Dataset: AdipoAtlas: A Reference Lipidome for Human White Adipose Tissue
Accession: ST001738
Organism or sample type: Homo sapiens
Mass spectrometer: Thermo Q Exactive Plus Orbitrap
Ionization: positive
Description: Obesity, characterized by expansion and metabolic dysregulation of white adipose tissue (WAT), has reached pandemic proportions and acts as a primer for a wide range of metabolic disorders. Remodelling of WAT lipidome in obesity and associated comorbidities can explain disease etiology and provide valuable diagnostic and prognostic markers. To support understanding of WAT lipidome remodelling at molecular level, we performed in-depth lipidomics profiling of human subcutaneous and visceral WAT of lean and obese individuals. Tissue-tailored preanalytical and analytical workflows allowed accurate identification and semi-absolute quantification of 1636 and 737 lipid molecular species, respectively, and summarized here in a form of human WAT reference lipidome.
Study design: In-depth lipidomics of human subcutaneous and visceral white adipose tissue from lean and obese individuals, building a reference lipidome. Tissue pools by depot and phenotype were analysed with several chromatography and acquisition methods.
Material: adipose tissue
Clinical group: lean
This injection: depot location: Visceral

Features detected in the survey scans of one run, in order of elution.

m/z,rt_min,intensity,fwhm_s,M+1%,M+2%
619.529,18.69,2.0e6,8,46,11
748.612,18.70,3.6e6,18,-,-
102.092,18.70,3.1e6,7,-,-
657.485,18.70,2.6e6,14,56,-
114.092,18.70,1.5e6,6,-,-
822.637,18.70,1.1e6,29,63,14
824.616,18.70,9.6e5,11,53,-
774.540,18.70,3.0e6,10,51,15
778.574,18.70,2.1e6,10,46,-
796.522,18.70,6.2e5,10,-,-
214.084,18.72,1.7e6,18,-,-
141.000,18.74,4.8e6,7,-,-
214.095,18.74,1.7e6,15,9,-
184.073,18.76,1.3e6,8,-,-
749.615,18.76,6.6e5,20,17,-
149.023,18.77,2.1e6,5,-,-
722.596,18.77,1.5e6,19,-,-
118.065,18.77,2.0e6,11,-,-
578.484,18.77,6.0e5,24,-,-
768.588,18.80,3.6e6,18,46,-
742.572,18.80,1.9e6,17,51,-
545.508,18.80,6.8e5,10,-,-
758.221,18.83,3.9e6,9,-,-
223.096,18.83,1.3e6,52,-,-
761.219,18.83,9.5e5,9,-,-
226.951,18.83,7.2e5,19,-,-
118.065,18.84,2.1e6,4,-,-
149.023,18.85,2.2e6,9,-,-
759.222,18.86,2.5e6,9,71,-
792.587,18.86,2.3e6,15,49,-
800.616,18.86,2.1e6,16,48,-
566.551,18.86,1.5e6,10,38,-
860.613,18.86,1.0e6,14,-,-
838.632,18.87,5.8e6,14,55,16
588.533,18.87,1.8e6,8,38,-
818.603,18.87,1.4e6,15,54,-
146.980,18.88,3.5e6,33,-,-
114.092,18.88,1.6e6,10,-,-
118.065,18.90,2.2e6,8,-,-
114.092,18.93,1.7e6,13,-,-
